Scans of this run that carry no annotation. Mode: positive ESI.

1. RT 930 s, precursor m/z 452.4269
239.148	100
89.060	16
133.088	16
239.168	14
239.177	13
240.153	11
195.122	10
177.110	6
239.195	6
134.091	4
149.023	4
133.099	4
240.182	3
409.294	3
239.277	3
241.150	2
405.091	2
435.374	2
190.997	2

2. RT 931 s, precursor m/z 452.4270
239.150	100
240.154	12
133.085	11
89.060	11
239.172	8
177.112	7
151.097	6
195.123	5
413.265	4
405.080	3
405.074	3
133.102	3
239.195	2

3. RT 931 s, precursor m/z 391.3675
149.024	100
195.123	23
167.035	19
183.208	17
140.069	13
133.087	11
133.077	9
89.057	8
373.092	8
111.123	7
121.038	7
135.099	7
207.119	7
237.166	7
312.100	7
91.055	7
137.058	7
267.175	7
269.253	7
167.047	7
193.208	7
283.161	7

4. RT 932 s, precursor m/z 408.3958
195.122	100
133.085	12
89.059	9
177.109	9
196.126	9
151.098	7
195.156	5
250.177	5
236.159	4
195.174	3
178.084	3
237.122	3
206.160	3
178.117	3
394.328	2
235.110	2
391.298	2
141.163	2
266.165	2

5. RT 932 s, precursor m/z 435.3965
193.013	100
239.147	61
305.139	51
98.981	33
211.022	25
323.147	22
421.357	22
165.019	19
239.163	19
417.106	19
133.083	17
218.127	14
266.163	14
325.841	13
200.077	13
343.156	13
374.880	13
89.064	12
141.119	12
190.133	12
217.188	12
233.173	12

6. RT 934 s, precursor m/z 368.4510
285.010	100
268.977	96
355.071	75
227.128	46
299.058	36
348.088	35
91.053	34
169.027	34
308.272	34
187.032	32
286.012	32
245.235	31
132.100	29
261.025	29
86.059	28
121.065	28
168.091	27
219.869	27
223.079	27
109.097	26
176.113	26
267.005	26

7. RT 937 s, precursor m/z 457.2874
345.129	100
95.081	72
138.093	67
321.006	66
119.087	43
314.140	39
371.131	39
132.083	38
423.148	38
253.103	37
448.086	37
135.087	36
311.144	36
426.132	36
441.230	36
199.149	34
203.066	34
345.149	34
363.133	34
405.195	34
94.066	33
222.166	33

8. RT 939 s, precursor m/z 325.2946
325.295	100
279.092	66
191.171	35
192.107	35
223.098	35
202.961	34
323.331	33
107.089	32
109.097	32
166.057	31
228.894	31
264.270	31
273.282	31
166.039	30
169.069	30
232.144	30
259.134	30
280.119	30
291.193	30
147.083	29
193.023	29
279.917	29

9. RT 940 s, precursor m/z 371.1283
369.298	100
369.429	62
368.425	56
165.090	20
227.129	19
329.167	16
368.447	13
204.089	9
330.875	9
369.179	9
128.057	8
283.027	8
320.094	8
203.039	8
327.160	8
109.073	7
355.065	7
324.141	7
367.369	7
133.086	7
166.094	7
198.150	7

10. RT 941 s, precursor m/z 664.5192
175.130	100
87.045	94
203.129	94
313.723	86
395.266	82
495.276	75
337.224	68
586.412	68
192.157	65
101.101	64
285.209	63
319.211	61
430.305	54
343.140	51
528.385	51
233.178	50
353.234	49
367.110	48
321.148	44
496.265	42
163.095	40
157.124	37

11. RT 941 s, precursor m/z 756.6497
276.268	100
738.587	33
576.528	30
739.580	26
277.267	19
300.295	10
259.240	9
108.082	8
558.526	7
577.538	7
739.627	6
366.333	6
175.133	6
740.596	5
95.083	5
276.329	5
283.265	5
277.296	5
344.131	5
294.284	5
558.503	5
559.569	4

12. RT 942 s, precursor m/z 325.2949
325.294	100
279.103	21
279.090	15
109.113	13
255.096	13
294.044	11
107.065	11
223.198	11
287.088	11
173.128	10
193.021	10
261.887	10
164.055	10
293.181	10
323.199	10
323.257	10
219.066	9
251.911	9
310.105	9
322.066	9
159.079	8
159.120	8

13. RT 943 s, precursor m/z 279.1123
149.023	100
219.055	49
171.037	18
201.046	14
173.052	13
167.033	13
220.059	13
149.036	13
154.076	11
150.026	9
183.035	7
121.030	7
91.054	6
277.189	6
120.041	5
173.065	5
209.160	5
95.005	4
224.797	4
152.071	4
211.068	4
263.162	4

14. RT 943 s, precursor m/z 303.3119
113.059	100
193.012	30
97.100	26
111.113	19
196.124	18
115.075	18
152.105	17
251.052	16
171.991	15
301.145	15
172.074	15
114.069	14
285.205	14
91.054	14
267.195	13
301.068	13
109.030	13
175.115	13
189.151	13
296.912	12
163.103	12
235.914	12

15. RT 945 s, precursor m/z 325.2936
325.294	100
97.077	8
193.012	8
152.063	7
280.089	7
323.144	7
101.076	6
149.022	6
196.053	6
265.087	6
323.036	6
165.005	6
133.972	6
203.055	5
309.014	5
93.077	5
111.055	5
217.192	5
98.983	5
289.203	5
307.214	5
89.062	5

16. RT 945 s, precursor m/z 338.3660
111.116	100
149.131	96
322.319	95
125.095	87
129.105	64
149.024	58
135.117	56
83.086	55
127.151	55
207.959	55
86.060	53
125.132	53
137.022	53
181.154	53
281.235	53
230.182	51
233.250	51
319.311	51
219.205	49
222.229	49
321.314	49
242.076	47

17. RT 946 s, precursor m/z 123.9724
121.968	100
107.076	48
95.056	26
121.098	23
122.098	18
109.084	17

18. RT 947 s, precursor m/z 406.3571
360.321	100
360.332	67
195.122	61
406.358	45
361.322	34
196.126	24
360.364	15
226.044	12
152.095	10
339.154	10
279.098	10
177.084	9
219.218	9
404.333	8
261.008	7
89.062	7
216.167	7
290.180	7
318.810	7
167.053	7
195.151	7
227.034	7

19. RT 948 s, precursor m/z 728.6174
276.268	100
710.553	58
548.503	52
711.560	32
530.484	23
549.501	20
277.271	19
294.281	13
272.256	11
710.598	11
259.243	10
368.312	8
531.489	8
712.562	7
710.645	6
276.298	6
338.307	5
550.511	4
532.503	3
247.241	3
264.267	3
566.511	3

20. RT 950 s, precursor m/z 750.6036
233.173	100
747.561	65
117.091	51
328.729	42
613.384	39
473.881	36
744.107	36
251.170	35
416.111	33
612.374	32
266.068	31
716.277	31
203.120	30
408.326	30
141.108	29
495.319	29
710.561	29
177.130	28
285.213	28
407.293	28
415.818	28
161.989	27

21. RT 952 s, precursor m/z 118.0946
86.097	100
87.006	36
99.925	28

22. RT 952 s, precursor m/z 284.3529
95.088	100
240.226	60
251.127	46
137.037	40
158.062	40
282.127	40
272.953	39
101.069	38
239.151	37
227.142	35
253.176	35
178.126	34
116.079	33
211.092	32
252.127	32
210.888	30
91.053	29
191.175	29
233.145	29
174.106	27
180.035	27
208.879	27

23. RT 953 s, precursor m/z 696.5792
309.279	100
310.282	20
309.311	9
679.499	8
680.495	5
133.085	4
89.059	2
679.524	2
680.525	2

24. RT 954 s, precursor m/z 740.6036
309.279	100
310.283	22
309.307	7
723.511	6
723.529	6
133.087	5
599.501	5
740.602	5
600.519	4
89.058	4
309.334	3
354.293	3
562.471	2
309.338	2
87.043	2
599.478	2
99.082	2
309.188	2
353.318	2

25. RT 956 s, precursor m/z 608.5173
309.279	100
310.280	21
591.449	15
355.070	11
592.450	5
310.297	4
239.093	4
299.062	3
418.997	3
311.282	3
285.008	3
167.053	3
309.337	2
309.372	2

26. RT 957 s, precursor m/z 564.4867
309.279	100
310.283	27
547.414	17
548.414	5
310.314	3
177.107	3
311.283	2
355.201	2
377.324	2

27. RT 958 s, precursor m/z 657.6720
282.279	100
264.268	64
638.607	51
300.290	48
638.588	41
639.608	41
283.289	29
265.267	27
265.251	26
282.298	23
270.275	17
356.349	14
254.285	14
620.597	14
252.258	11
640.609	11
282.313	11
252.273	10
93.067	10
640.617	9
300.312	8
319.297	8

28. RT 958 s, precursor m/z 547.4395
193.013	100
305.138	96
323.147	77
211.024	30
306.142	26
298.343	11
194.019	9
346.157	8
323.170	7
193.038	6
234.040	6
324.174	6
381.058	6
305.189	5
365.199	5
194.011	5
113.133	5
529.367	4
165.013	4
435.270	4
175.132	4
324.148	4

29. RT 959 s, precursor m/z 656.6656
282.277	100
638.600	58
264.267	43
300.290	41
639.607	31
265.260	27
283.284	20
252.273	18
638.649	14
620.597	12
638.669	12
620.589	11
109.101	10
620.605	9
640.626	9
247.246	9
254.284	9
266.248	9
253.276	9
309.282	8
270.277	8
264.317	8

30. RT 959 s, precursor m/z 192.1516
133.065	100
105.070	57
135.045	41
107.049	29
90.046	21
107.064	15
106.072	13
93.072	13
134.066	11
136.933	10
129.072	8
146.092	7
77.039	7
122.033	7
131.077	7
79.053	6
105.132	5
108.916	5
109.086	5
134.881	5
123.974	4
124.097	4
